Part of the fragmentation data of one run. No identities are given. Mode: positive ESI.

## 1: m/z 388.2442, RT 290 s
mz_array = [125.0816, 179.1340, 180.1393, 207.1308, 208.1379, 209.1469, 226.1754, 238.1763, 304.1929, 305.1955, 316.1940, 334.2056, 352.2207, 388.2415]
intensity_array = [141, 999, 128, 497, 95, 830, 105, 396, 848, 148, 68, 154, 116, 115]

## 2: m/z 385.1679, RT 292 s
mz_array = [110.0774, 125.0838, 134.0403, 136.0712, 179.1341, 181.1549, 207.1314, 209.1471, 238.1763, 304.1933, 316.1939, 334.2049, 352.2152, 370.2301]
intensity_array = [52, 48, 110, 164, 999, 56, 539, 638, 310, 720, 61, 122, 76, 127]

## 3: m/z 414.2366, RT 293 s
mz_array = [120.9760, 127.0968, 141.1144, 143.0938, 149.0723, 155.0979, 169.1156, 171.0923, 226.1393, 244.1493, 254.9699, 301.1797, 318.9333, 414.2389]
intensity_array = [999, 378, 395, 271, 231, 277, 219, 327, 224, 953, 209, 285, 214, 314]

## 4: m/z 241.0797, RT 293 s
mz_array = [95.0703, 98.0697, 110.0818, 136.9726, 139.0893, 143.0944, 144.0957, 166.1097, 181.1145, 190.9961, 196.1238, 208.0652, 212.1226, 236.0994]
intensity_array = [88, 176, 78, 70, 55, 999, 77, 260, 93, 56, 111, 83, 163, 84]

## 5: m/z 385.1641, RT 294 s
mz_array = [125.0820, 134.0370, 136.0725, 155.0967, 179.1343, 207.1311, 209.1472, 226.1778, 238.1764, 304.1947, 316.1912, 334.2146, 352.2232, 370.2198]
intensity_array = [104, 146, 170, 88, 999, 490, 779, 62, 369, 879, 85, 135, 132, 65]

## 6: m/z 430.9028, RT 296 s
mz_array = [159.1267, 172.9750, 190.9810, 215.1224, 216.1121, 234.9254, 252.9424, 270.9548, 286.1801, 288.9685, 350.9284, 411.2326, 412.2434, 414.2620]
intensity_array = [185, 90, 120, 66, 65, 157, 552, 999, 74, 147, 190, 119, 77, 88]

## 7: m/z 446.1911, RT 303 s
mz_array = [152.0710, 152.1119, 153.0528, 164.0738, 176.0735, 194.0854, 218.0932, 230.1435, 249.8972, 278.1238, 285.9215, 296.1234, 314.1395, 347.8911]
intensity_array = [999, 43, 74, 71, 167, 247, 44, 43, 46, 200, 139, 99, 306, 46]

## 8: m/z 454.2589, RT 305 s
mz_array = [136.0878, 143.0954, 171.0925, 189.1026, 245.1516, 273.1483, 275.1657, 286.1634, 370.2048, 371.2123, 382.2141, 400.2234, 436.2416, 454.2562]
intensity_array = [195, 125, 123, 163, 804, 338, 423, 249, 999, 176, 218, 163, 120, 103]

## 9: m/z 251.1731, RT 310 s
mz_array = [97.0650, 102.0643, 110.0809, 111.0871, 121.0528, 153.1182, 166.0761, 178.1491, 179.1529, 195.1325, 204.1084, 223.1734, 224.1796, 251.1729]
intensity_array = [57, 59, 999, 107, 93, 64, 82, 641, 101, 94, 54, 89, 72, 450]

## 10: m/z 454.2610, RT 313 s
mz_array = [136.0851, 245.1501, 246.1582, 273.1472, 274.1570, 275.1623, 276.1685, 292.1926, 370.2096, 371.2112, 382.2096, 400.2240, 418.2310, 436.2458]
intensity_array = [120, 999, 180, 321, 83, 374, 99, 115, 979, 137, 106, 236, 135, 102]

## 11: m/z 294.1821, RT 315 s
mz_array = [98.1048, 116.1172, 127.0488, 144.1160, 161.0804, 194.1370, 212.1463, 213.1499, 230.1584, 231.1618, 248.1755, 258.1570, 259.1625, 276.1641]
intensity_array = [101, 110, 54, 190, 103, 66, 284, 52, 999, 101, 63, 396, 100, 172]

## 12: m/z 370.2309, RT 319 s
mz_array = [127.1000, 131.0607, 176.0767, 179.1348, 185.1049, 207.1370, 209.1512, 288.2012, 289.1973, 292.1902, 298.1839, 316.1974, 317.1981, 370.2316]
intensity_array = [156, 161, 139, 469, 417, 296, 999, 156, 177, 183, 152, 175, 122, 380]

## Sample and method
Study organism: Colostethus panamansis
Instrument: maXis
Study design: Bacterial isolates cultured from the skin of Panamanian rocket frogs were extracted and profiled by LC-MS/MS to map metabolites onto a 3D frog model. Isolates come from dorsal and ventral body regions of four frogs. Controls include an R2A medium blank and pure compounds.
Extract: ethyl acetate
Setting: dorsal skin
Medium: R2A broth
Study: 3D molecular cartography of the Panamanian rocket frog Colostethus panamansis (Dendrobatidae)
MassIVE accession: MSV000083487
